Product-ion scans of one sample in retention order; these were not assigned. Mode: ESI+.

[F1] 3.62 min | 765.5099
97.062;33.1
137.057;33.1
158.156;30.4
186.148;33.8
333.072;33.1
385.021;30.4
394.143;34.4
432.304;30.4
433.153;36.5
434.308;87.8
501.915;33.1
530.356;31.8
546.357;100.0
587.426;31.1

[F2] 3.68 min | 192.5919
113.109;25.3
114.113;11.1
131.062;10.3
139.056;100.0
140.057;18.3
150.046;12.2
154.063;18.3
164.051;12.5
165.054;12.2
177.057;30.3
178.063;31.2
183.026;31.3
184.036;12.8
187.021;14.9

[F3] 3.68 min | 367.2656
98.099;27.7
113.063;18.0
114.091;19.7
116.071;22.9
116.109;59.0
117.110;9.9
140.143;18.3
147.047;9.6
151.078;9.4
158.118;100.0
158.152;24.9
159.119;19.0
169.130;9.6
170.154;20.7

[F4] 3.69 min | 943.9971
205.070;80.0
242.071;60.0
389.086;58.2
426.892;72.7
455.976;74.5
505.842;60.0
518.091;56.4
559.815;58.2
565.963;80.0
637.645;89.1
705.055;56.4
706.948;67.3
738.698;92.7
746.177;100.0

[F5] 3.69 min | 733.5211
51.025;31.6
113.059;32.2
140.152;30.9
158.119;77.0
159.114;34.9
169.084;34.2
170.157;59.9
394.162;34.2
457.298;30.9
539.398;34.9
557.411;47.4
558.411;47.4
575.427;100.0
576.429;30.9

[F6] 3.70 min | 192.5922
113.107;33.4
139.055;100.0
151.055;14.6
158.021;14.8
159.024;12.8
166.069;13.4
176.048;14.8
177.059;34.8
178.068;48.3
182.015;18.9
183.027;76.5
184.031;20.3
185.021;16.8
187.023;15.0

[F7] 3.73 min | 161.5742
45.987;7.1
60.888;5.8
113.108;18.8
113.907;7.6
126.046;9.9
128.870;6.5
138.048;6.2
139.055;100.0
140.053;9.3
149.926;7.3
150.046;19.3
151.057;20.3
154.065;8.8
156.859;7.0

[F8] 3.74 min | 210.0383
73.953;20.5
93.890;11.5
138.049;39.4
139.054;100.0
169.011;33.6
171.020;32.8
177.060;27.9
182.019;75.4
183.024;34.4
184.042;32.0
188.026;27.9
204.057;37.7
208.022;33.6

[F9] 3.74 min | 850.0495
296.919;11.4
380.718;13.2
451.941;11.7
463.289;15.9
501.910;11.4
543.972;23.1
561.959;11.7
665.996;18.9
675.981;17.1
676.027;12.9
694.000;14.4
808.001;100.0
808.981;13.8
809.985;15.9

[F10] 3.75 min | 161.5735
61.019;20.1
103.050;16.4
122.097;17.9
123.056;19.7
124.977;17.5
137.039;17.9
138.954;17.9
138.977;16.4
139.055;100.0
140.055;28.1
143.035;20.4
150.051;33.2
151.055;18.6
152.063;37.2

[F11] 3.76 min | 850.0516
221.952;21.5
241.069;16.5
337.943;19.2
384.943;17.7
398.859;16.9
451.960;23.8
471.966;20.0
495.023;18.1
519.841;16.5
563.965;23.5
676.014;26.9
807.997;100.0
809.011;29.2
847.402;19.2

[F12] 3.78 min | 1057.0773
123.111;17.7
135.003;16.5
136.073;34.1
231.082;14.9
378.148;17.7
457.899;20.4
635.761;18.8
759.638;14.5
797.364;15.7
897.090;21.6
921.540;18.8
943.997;100.0
945.007;18.0
960.564;14.5

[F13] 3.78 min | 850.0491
108.078;23.6
175.993;29.1
234.971;24.2
237.970;23.6
358.953;28.0
432.942;23.6
457.780;26.9
550.899;23.6
563.631;28.0
563.951;26.4
583.957;41.2
585.788;24.7
807.993;100.0
809.000;40.1

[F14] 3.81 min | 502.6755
91.960;19.4
98.099;40.8
115.077;18.0
116.072;31.5
116.106;66.8
118.112;21.1
123.067;19.0
158.118;100.0
218.179;19.0
318.226;32.5
319.235;21.8
424.284;24.6
434.351;18.3
442.284;53.6

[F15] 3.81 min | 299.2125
99.045;43.2
122.058;39.6
123.118;42.3
143.998;39.6
151.147;46.9
184.107;66.7
185.121;100.0
197.117;44.1
198.128;48.7
199.137;41.4
202.109;49.6
210.139;53.2
230.148;53.2
299.214;73.9

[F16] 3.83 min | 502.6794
56.054;20.3
98.099;30.9
115.077;33.0
116.074;62.8
116.108;30.9
127.098;19.3
158.116;100.0
159.122;20.0
407.033;22.1
424.283;20.0
442.292;27.4
443.284;20.0
443.313;30.2
475.339;32.3

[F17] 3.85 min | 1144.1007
102.016;16.6
219.135;15.8
221.125;14.8
223.094;100.0
223.172;18.0
225.104;16.9
242.108;13.7
295.173;16.2
656.421;19.0
722.794;14.8
773.015;15.8
937.778;17.6
943.991;33.4
944.953;14.4

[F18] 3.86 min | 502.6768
98.096;15.1
114.091;10.8
115.007;7.5
115.075;6.7
116.107;18.7
158.118;100.0
190.243;7.0
313.916;8.1
316.010;6.6
318.234;7.7
434.307;7.7
442.300;11.7
460.312;6.7
475.320;6.5

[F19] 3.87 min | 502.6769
98.098;31.4
113.060;29.5
115.073;16.3
116.071;37.4
116.109;40.1
117.115;20.6
158.117;100.0
159.124;16.1
203.120;12.3
318.231;13.2
434.324;17.2
442.296;12.7
443.306;14.2
460.306;12.1

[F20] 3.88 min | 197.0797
79.039;31.5
95.033;18.0
102.012;30.6
116.949;34.2
116.977;34.2
121.004;100.0
157.933;24.3
157.972;46.9
174.971;45.9
178.859;45.0
191.161;9.0
192.959;35.1

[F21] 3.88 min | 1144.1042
83.007;17.8
137.062;17.8
222.148;17.4
223.094;100.0
224.086;27.3
342.211;19.0
449.395;21.5
604.832;16.5
663.682;22.3
687.070;18.6
700.743;21.5
943.994;28.1
944.987;17.4
1115.519;17.4

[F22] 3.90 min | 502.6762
113.059;23.2
115.073;27.2
116.073;25.5
116.108;80.8
127.078;23.5
144.184;16.6
158.118;100.0
159.122;21.5
175.130;15.2
223.125;14.6
229.167;17.8
441.294;22.4
442.295;19.5
483.208;15.2

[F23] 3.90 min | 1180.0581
150.048;9.0
174.081;9.3
259.057;100.0
260.072;17.6
768.169;18.1
784.662;9.3
812.904;9.8
834.513;11.1
902.659;10.8
943.705;11.6
943.988;22.9
945.010;27.6
1163.520;9.5
1177.841;14.6

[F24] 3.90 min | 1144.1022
59.908;18.4
222.183;15.5
223.095;100.0
223.133;14.6
225.094;12.3
300.158;11.7
354.094;13.9
469.663;13.9
479.876;16.5
495.168;13.9
542.767;11.1
701.496;13.0
776.909;11.4
826.237;12.0

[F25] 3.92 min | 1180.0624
116.893;8.6
149.108;9.9
259.059;100.0
260.060;14.9
505.828;8.9
524.866;10.2
671.168;11.2
686.736;9.7
695.489;8.4
884.673;9.9
943.989;19.0
944.973;13.4
946.013;8.4
1090.323;7.6

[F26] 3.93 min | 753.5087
76.885;38.2
127.071;31.9
158.117;100.0
170.978;30.6
226.946;32.6
261.991;36.1
370.918;29.9
408.950;29.9
453.111;29.2
582.401;36.1
586.414;31.2
708.011;33.3
713.924;30.6
751.491;30.6

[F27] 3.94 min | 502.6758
98.098;13.4
115.075;9.7
116.071;27.6
116.110;31.2
127.077;17.7
158.118;100.0
170.048;8.0
300.217;12.7
300.890;7.9
361.249;13.1
424.289;9.6
425.298;7.9
442.288;21.1
476.341;12.7

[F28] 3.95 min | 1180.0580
110.100;13.6
133.980;11.5
219.970;11.8
259.061;100.0
259.148;13.6
260.059;33.6
263.088;12.1
524.693;11.5
694.425;11.5
727.237;13.1
937.863;12.3
943.977;20.7
945.000;15.2
1066.871;11.3

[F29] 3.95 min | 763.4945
107.881;24.9
115.076;27.4
127.077;42.8
254.155;24.9
300.203;23.9
318.897;25.4
358.255;24.9
399.288;26.4
530.871;28.4
587.391;34.8
605.155;26.9
605.398;100.0
606.400;41.8
607.411;30.3

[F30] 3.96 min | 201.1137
49.075;35.4
69.961;36.4
93.991;36.4
111.043;59.6
111.999;100.0
112.049;37.4
129.053;28.3
129.845;32.3
130.063;26.3
140.964;58.6
157.961;42.4
163.072;35.4
170.092;30.3
186.778;27.3

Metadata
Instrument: maXis
Study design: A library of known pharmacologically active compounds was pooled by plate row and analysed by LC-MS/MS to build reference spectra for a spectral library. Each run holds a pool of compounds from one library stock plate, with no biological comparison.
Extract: methanol
Run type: standard
Dose: 10 µM
Dataset: NIH Pharmacologically Active Library
MassIVE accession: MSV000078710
